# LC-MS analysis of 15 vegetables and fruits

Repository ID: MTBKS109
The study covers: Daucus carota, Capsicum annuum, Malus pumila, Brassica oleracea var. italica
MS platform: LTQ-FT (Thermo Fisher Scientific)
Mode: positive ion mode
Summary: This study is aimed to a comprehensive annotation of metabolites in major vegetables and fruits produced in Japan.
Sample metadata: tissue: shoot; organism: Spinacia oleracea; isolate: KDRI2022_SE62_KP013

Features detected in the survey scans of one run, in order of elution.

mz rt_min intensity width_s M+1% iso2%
523.384 49.16 5.6e4 14 - -
615.789 49.16 5.4e4 35 - -
522.802 49.16 4.5e4 26 - -
522.775 49.16 3.9e4 14 - -
523.912 49.16 3.5e4 14 - -
522.998 49.21 1.5e5 21 - -
843.094 49.21 1.3e5 35 - -
523.262 49.21 8.7e4 21 - -
839.160 49.21 6.7e4 30 - -
522.935 49.21 6.3e4 30 - -
522.828 49.21 4.7e4 17 - -
562.951 49.21 4.1e4 22 - -
561.192 49.21 2.7e4 46 - -
478.268 49.21 2.3e4 16 - -
967.404 49.27 5.0e4 39 - -
671.555 49.27 1.9e4 26 - -
1048.372 49.42 1.7e5 13 - -
724.355 49.42 1.5e5 17 - -
522.223 49.42 1.3e5 22 - -
503.336 49.42 1.3e5 22 - -
567.135 49.42 7.5e4 28 - -
457.331 49.42 7.5e4 24 24 -
712.343 49.42 6.4e4 21 - -
725.302 49.48 1.9e5 18 44 -
717.252 49.48 1.2e5 18 - -
921.302 49.48 8.7e4 19 - -
676.271 49.48 3.9e4 24 - -
195.065 49.48 3.7e4 19 - -
709.272 49.48 3.6e4 73 - -
675.270 49.56 3.1e4 29 - -
871.396 49.64 1.3e5 16 - -
782.303 49.64 1.1e5 26 - -
538.216 49.64 3.8e4 60 - -
483.271 49.64 2.1e4 66 - -
824.346 49.74 8.1e4 16 - -
867.399 49.82 6.0e4 29 - -
818.288 49.82 4.0e4 19 - -
611.363 49.82 3.8e4 25 - -
692.366 49.91 1.6e5 19 - -
781.294 49.99 8.8e4 23 - -
624.219 49.99 4.4e4 18 - -
675.750 50.06 1.3e5 27 - -
732.209 50.06 4.9e4 31 - -
379.639 50.06 4.2e4 18 - -
701.280 50.12 1.9e5 23 46 -
673.217 50.12 1.3e5 27 - -
695.294 50.12 1.3e5 19 - -
706.257 50.12 1.3e5 18 74 -
750.202 50.12 1.2e5 18 - -
614.738 50.12 1.2e5 31 - -
843.093 50.12 1.0e5 23 - -
710.338 50.12 1.0e5 18 - -
679.035 50.12 9.8e4 18 - -
679.078 50.12 9.4e4 23 39 -
748.641 50.12 9.2e4 23 - -
610.565 50.12 8.3e4 18 - -
135.863 50.12 8.3e4 14 - -
671.959 50.12 8.2e4 23 - -
674.481 50.12 7.3e4 27 - -
962.242 50.12 6.9e4 27 - -
723.259 50.12 5.8e4 31 - -
847.063 50.12 5.6e4 27 - -
670.707 50.12 4.1e4 23 - -
942.458 50.12 3.2e4 23 - -
1001.441 50.12 2.5e4 22 - -
698.274 50.17 1.3e5 18 92 -
490.197 50.17 8.7e4 18 - -
747.087 50.17 8.4e4 27 - -
959.676 50.17 5.8e4 14 - -
615.789 50.17 5.4e4 22 - -
846.066 50.17 4.8e4 32 - -
509.127 50.22 3.7e4 18 - -
476.691 50.29 1.8e5 17 46 -
1265.509 50.29 1.7e5 12 - -
823.338 50.29 1.5e5 14 - -
335.160 50.29 1.3e5 15 - -
840.332 50.29 5.2e4 12 - -
685.397 50.29 4.8e4 27 - -
713.375 50.36 1.2e5 17 - -
643.280 50.36 6.7e4 26 - -
465.321 50.43 4.9e4 18 - -
665.279 50.43 3.4e4 18 - -
581.148 50.43 1.8e4 27 - -
451.163 50.50 8.5e4 23 - -
733.372 50.50 4.1e4 18 - -
791.383 50.50 2.8e4 23 - -
425.093 50.50 2.1e4 18 - -
809.397 50.58 1.5e5 26 44 14
461.155 50.58 9.1e4 23 - -
971.461 50.58 2.6e4 23 - -
771.401 50.67 1.6e5 22 - -
591.352 50.67 1.3e5 17 - -
823.375 50.74 1.2e5 16 - -
375.155 50.74 8.0e4 18 - -
673.095 50.84 4.7e4 17 - -
537.391 50.84 4.0e4 14 - -
562.067 50.84 2.8e4 25 - -
677.019 50.89 1.5e5 39 - -
855.405 50.89 1.1e5 17 - -
748.640 50.89 6.6e4 35 - -
